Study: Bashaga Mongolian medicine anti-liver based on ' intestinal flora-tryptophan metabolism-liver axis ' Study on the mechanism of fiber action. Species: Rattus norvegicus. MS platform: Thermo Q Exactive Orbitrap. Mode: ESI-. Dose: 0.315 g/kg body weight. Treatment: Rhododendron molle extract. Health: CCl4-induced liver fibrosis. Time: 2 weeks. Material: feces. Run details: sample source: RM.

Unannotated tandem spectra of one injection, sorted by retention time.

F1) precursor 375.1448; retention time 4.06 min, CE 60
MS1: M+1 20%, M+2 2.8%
57.0329 4
59.0124 100
61.9870 55
79.9560 33
80.9636 16
83.0539 4
93.0330 7
96.9587 4
108.0203 40
119.0488 8
121.0279 42
135.0439 59
150.0317 4
207.2554 5
372.9482 5

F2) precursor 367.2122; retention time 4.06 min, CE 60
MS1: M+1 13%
56.0844 55
59.0124 72
79.9560 100
172.1656 63
174.0054 66
246.9172 77
269.9856 66

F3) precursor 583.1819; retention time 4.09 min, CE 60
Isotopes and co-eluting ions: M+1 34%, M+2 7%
59.0123 16
61.9869 100
79.9559 36
80.9635 17
96.9587 61
100.1201 8
108.0203 13
109.0286 7
119.0490 6
121.0281 13
135.0437 18
140.1660 8
145.0449 7
164.9013 7
251.0729 11
390.4057 8

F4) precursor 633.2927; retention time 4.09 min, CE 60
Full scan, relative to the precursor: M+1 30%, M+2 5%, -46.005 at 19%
61.9869 100
79.9559 10
80.9637 19
93.9560 7
235.0466 7
235.2323 8
370.6670 8
519.5117 9
520.9238 9

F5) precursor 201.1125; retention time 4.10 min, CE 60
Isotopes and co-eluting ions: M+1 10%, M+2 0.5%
69.4716 20
79.7754 21
92.3449 100
128.0057 28
139.1115 45
193.1711 20

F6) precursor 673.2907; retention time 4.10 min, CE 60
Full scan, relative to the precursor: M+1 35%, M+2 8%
61.9868 8
79.9559 45
80.9637 100
93.9713 7

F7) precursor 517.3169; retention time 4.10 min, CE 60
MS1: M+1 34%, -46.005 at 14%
61.9868 100
79.9559 25
83.9664 14
96.9585 78
122.9685 13
348.4331 15
383.1043 15
455.3162 19

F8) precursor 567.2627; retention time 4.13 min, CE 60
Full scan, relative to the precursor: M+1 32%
61.9869 18
79.9558 46
80.9637 14
95.9509 17
96.9586 100

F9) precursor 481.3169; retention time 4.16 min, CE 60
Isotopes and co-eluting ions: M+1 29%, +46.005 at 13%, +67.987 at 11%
57.0332 12
61.9868 100
69.0329 15
79.9558 81
80.9637 23
83.0492 13
96.9586 21
155.9731 10

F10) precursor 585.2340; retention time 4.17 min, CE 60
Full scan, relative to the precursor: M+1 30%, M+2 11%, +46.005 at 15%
59.0122 12
61.9869 100
79.9558 58
80.9636 43
96.9589 66
107.0486 15
109.0279 19
115.0072 8
134.0363 13
135.0442 33
137.0235 15
147.0436 10
148.0521 9
160.0525 11
161.0596 18
175.0752 9
507.2188 8

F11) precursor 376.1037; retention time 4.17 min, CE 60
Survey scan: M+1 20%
61.9869 100

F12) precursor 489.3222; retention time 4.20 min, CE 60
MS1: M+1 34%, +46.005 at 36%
60.0492 21
61.9869 41
79.9557 42
80.9636 83
86.0256 17
96.9586 100
268.0479 21
368.7043 23

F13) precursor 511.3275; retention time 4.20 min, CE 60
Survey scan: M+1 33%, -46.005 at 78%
61.9868 30
66.0551 10
79.9558 85
80.9637 100
92.0490 12
96.9585 49
189.9371 13
201.2269 13
209.8270 14
249.8648 14
403.1264 15
447.4357 17

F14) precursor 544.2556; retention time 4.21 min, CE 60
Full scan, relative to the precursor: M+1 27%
61.9869 100
73.9789 6
79.9558 16
80.9637 37
87.9592 5
96.9587 62
118.0650 6
275.9832 7
418.2874 8
431.0863 7

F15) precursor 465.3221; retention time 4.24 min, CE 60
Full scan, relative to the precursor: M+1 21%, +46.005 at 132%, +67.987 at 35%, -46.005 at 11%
61.9869 100
64.0895 6
79.9558 37
80.9636 31
92.8861 7
96.9587 16
156.0102 7
201.7611 8
346.1779 8

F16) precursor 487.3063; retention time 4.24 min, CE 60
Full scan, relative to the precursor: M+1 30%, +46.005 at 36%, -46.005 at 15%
61.9869 100
75.0336 6
79.9556 9
81.9516 8
96.9585 53
99.0354 6
112.0987 6
125.9117 7

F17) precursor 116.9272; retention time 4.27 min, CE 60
99.9244 100
100.9247 9
116.9271 14

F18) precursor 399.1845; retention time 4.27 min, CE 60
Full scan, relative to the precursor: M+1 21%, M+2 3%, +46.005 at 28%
61.9868 8
79.9558 25
80.9638 100
96.9586 14
138.0270 5
379.9095 6

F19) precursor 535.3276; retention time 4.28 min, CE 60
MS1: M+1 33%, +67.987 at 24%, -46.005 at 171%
61.9869 100
79.9558 75
80.9635 34
96.9587 99
189.1877 24
246.8145 20
361.8307 28
461.2343 24

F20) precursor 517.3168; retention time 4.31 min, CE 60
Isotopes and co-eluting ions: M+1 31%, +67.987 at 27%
61.9869 100
79.9557 30
81.9516 22
96.9586 100
123.0889 24
241.2219 24

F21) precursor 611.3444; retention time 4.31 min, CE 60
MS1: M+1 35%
59.0123 100
61.9868 83
122.0597 99
198.8260 54
230.7857 47
250.1896 49
323.9853 44
345.6855 54

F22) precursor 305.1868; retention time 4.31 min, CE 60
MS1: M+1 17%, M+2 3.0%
59.0124 100
73.1065 9
96.9585 19
201.9755 9

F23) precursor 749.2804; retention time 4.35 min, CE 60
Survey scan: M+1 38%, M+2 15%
67.0173 4
95.0122 10
109.0281 20
123.0074 39
137.0229 22
151.0025 100
152.0106 13
166.0260 22

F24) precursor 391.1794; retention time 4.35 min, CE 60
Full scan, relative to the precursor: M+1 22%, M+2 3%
61.9869 4
79.9559 39
80.9637 100

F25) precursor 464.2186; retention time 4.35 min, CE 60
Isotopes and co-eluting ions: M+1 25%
59.0123 20
61.9867 54
67.0052 12
79.9558 16
80.9637 22
96.9585 23
118.0286 15
160.0396 100
202.0017 12

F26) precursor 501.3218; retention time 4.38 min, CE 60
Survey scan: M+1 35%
61.9869 100
79.9558 22
96.9587 92
152.1450 16
296.8869 18

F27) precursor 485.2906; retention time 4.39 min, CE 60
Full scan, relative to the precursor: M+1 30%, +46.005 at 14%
61.9869 95
79.9558 90
80.9638 12
84.0120 10
96.9586 100
102.1211 9
155.1706 10
236.1232 10
365.1355 13
464.8405 13

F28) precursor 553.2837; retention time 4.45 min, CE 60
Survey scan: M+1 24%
61.9869 19
79.9559 37
80.9636 11
95.9506 17
96.9586 100

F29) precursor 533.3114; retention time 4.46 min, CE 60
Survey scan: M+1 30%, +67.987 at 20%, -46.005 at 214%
58.8999 21
61.9868 56
79.9558 45
96.9586 100
342.3742 27
382.3795 26
485.1596 29
487.9081 27
505.9195 36

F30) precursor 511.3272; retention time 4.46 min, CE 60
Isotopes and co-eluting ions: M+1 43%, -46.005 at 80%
55.9981 19
58.9261 23
61.9868 100
79.9558 94
80.9635 39
96.9586 57
271.2742 23
289.1965 23
372.3068 29

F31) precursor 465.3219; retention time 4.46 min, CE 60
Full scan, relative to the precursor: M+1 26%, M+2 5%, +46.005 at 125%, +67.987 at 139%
61.9868 55
78.9574 100
79.9558 47
80.9639 39
96.9587 42
124.1068 25
310.7440 26
380.6828 25

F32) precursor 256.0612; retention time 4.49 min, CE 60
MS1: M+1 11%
84.9993 13
91.0174 17
134.0237 100
177.8271 12
183.7835 11
231.7469 12

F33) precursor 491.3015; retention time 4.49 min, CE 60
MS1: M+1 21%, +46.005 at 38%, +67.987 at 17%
51.6062 11
54.8138 11
58.5493 13
58.6262 12
61.9868 100
73.9500 12
92.3385 24
92.3444 60
105.8385 15
106.5380 14

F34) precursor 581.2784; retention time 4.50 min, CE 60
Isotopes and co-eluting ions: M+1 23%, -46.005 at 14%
58.9450 10
60.0486 10
61.9868 60
79.9559 86
95.9507 12
96.9585 100
158.8688 12
180.9229 10
191.1807 11
304.3401 12
527.8500 12

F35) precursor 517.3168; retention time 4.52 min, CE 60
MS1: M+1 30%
61.9868 100
79.9558 14
80.9637 20
96.9585 24
115.8566 17
126.1315 14
263.1232 15
415.9632 20

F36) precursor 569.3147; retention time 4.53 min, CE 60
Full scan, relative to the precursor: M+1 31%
61.9868 40
79.9558 29
80.9636 9
83.0486 5
95.9510 7
96.9586 100
555.8635 4

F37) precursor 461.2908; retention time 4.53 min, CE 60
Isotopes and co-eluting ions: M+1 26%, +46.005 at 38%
51.6512 17
57.2667 19
59.5550 23
61.6176 19
61.9868 27
78.3276 26
79.9559 35
91.6174 21
92.3433 100
96.9585 33
119.1861 22
219.5344 21

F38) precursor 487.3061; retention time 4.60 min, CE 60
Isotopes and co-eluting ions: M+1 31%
57.0329 11
59.0123 11
61.9869 35
71.0488 13
79.9555 10
80.9635 15
81.9518 7
87.0439 8
96.9586 100
326.7734 6
487.3057 40

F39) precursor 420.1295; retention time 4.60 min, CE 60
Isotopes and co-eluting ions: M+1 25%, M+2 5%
61.9869 100

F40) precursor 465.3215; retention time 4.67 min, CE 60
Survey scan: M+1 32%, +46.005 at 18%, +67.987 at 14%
61.9868 100
69.0329 18
72.0358 14
78.9576 23
79.9556 69
96.9583 73
103.0660 16
331.3239 16
334.7008 19
465.3221 22

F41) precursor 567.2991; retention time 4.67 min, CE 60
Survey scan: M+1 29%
61.9868 36
79.9558 75
80.9638 9
95.9508 40
96.9586 100
243.7746 6
263.2849 6
324.0963 7
520.9384 8

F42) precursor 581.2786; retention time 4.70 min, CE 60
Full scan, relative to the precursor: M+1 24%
61.9869 62
63.0222 10
79.9558 59
95.9508 20
96.9585 100
117.0330 14
278.7487 13

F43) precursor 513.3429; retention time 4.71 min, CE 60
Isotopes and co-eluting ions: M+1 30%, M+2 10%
61.9868 18
79.9559 100
80.9635 56
87.0609 9
96.9586 52
145.9719 9

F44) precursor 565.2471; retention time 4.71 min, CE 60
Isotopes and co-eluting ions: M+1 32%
61.9867 8
75.0747 4
79.9558 100
80.9634 6
83.0488 27
95.9508 40
96.9586 68
161.1318 5
163.0056 5
245.8969 6
440.6640 5

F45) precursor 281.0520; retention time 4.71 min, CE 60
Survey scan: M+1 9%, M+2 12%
79.9558 21
80.9637 100
94.8906 4
96.9587 6
147.8258 4

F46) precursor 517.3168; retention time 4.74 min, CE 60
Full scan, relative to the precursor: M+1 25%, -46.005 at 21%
61.9867 93
96.9584 94
121.0817 74
205.9851 100
291.7037 77
339.7433 86
466.9130 69

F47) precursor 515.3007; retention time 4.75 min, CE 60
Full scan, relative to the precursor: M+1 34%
61.9868 86
63.0826 17
79.9556 23
96.9584 100
111.1221 22
115.9866 22
116.0129 24
116.9898 22
126.1274 23
126.1496 22
160.0279 22
219.9980 26

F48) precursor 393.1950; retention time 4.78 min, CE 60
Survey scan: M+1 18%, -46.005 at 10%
61.9868 9
66.9974 5
79.9559 77
80.9637 100
123.8603 5
175.0312 5
200.0057 7
288.9132 6
341.9760 6

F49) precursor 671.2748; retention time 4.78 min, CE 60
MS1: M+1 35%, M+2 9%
79.9558 12
80.9636 100

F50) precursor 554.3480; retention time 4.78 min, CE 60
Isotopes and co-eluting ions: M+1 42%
57.9555 6
61.9867 49
61.9896 7
78.0970 6
79.9557 41
80.9636 8
95.9507 14
96.9586 100
107.0490 8
119.0486 19
202.9947 7
479.4387 8

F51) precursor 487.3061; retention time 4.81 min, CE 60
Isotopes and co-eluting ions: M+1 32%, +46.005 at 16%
58.9824 10
61.9869 17
73.9699 10
79.9558 13
96.9588 100
99.1355 12

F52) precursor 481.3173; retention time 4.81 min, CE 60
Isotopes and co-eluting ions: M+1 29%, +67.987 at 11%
57.0332 11
61.9869 100
69.0329 19
79.9557 16
122.1590 11
123.9374 10
209.2098 13

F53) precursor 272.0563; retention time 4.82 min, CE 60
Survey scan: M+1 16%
64.0598 8
65.0382 13
65.9970 8
66.0334 55
67.0173 17
80.9474 8
93.0331 46
108.0441 100
118.0281 29

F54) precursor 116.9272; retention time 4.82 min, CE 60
99.9243 100
100.9244 12
116.9272 20

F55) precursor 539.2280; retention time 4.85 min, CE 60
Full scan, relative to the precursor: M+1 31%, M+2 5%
61.9868 100
79.9558 89
80.9634 19
96.9584 93
109.0280 20
133.0645 51
135.0441 15
137.0228 83
161.0238 19
161.0596 70
162.0671 53
163.0755 14
173.0597 16
174.0676 29
175.0756 86
218.1014 13
514.1279 14
520.9359 18

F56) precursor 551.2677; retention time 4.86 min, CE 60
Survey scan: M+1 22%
61.9868 21
79.9559 42
80.9635 6
95.9507 7
96.9586 100

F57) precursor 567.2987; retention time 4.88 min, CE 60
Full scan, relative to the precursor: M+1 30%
58.0548 6
61.9867 43
65.9689 6
79.9558 78
95.9507 16
96.0080 8
96.9584 100
289.1621 9
304.0951 8
377.4453 9

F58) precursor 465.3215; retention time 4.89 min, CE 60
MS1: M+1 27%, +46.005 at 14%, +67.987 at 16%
61.9869 28
79.9557 100
96.9578 24
152.8149 26
265.2770 26
335.9646 24

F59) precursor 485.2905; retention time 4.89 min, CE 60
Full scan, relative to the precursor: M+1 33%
61.9867 100
62.0574 23
78.8753 20
83.0486 31
96.9588 89
128.9023 20
136.0288 20
223.8623 23
242.1764 23
440.9832 25
446.9971 21
485.2892 29

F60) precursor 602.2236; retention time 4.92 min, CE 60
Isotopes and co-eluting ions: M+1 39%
61.9869 100
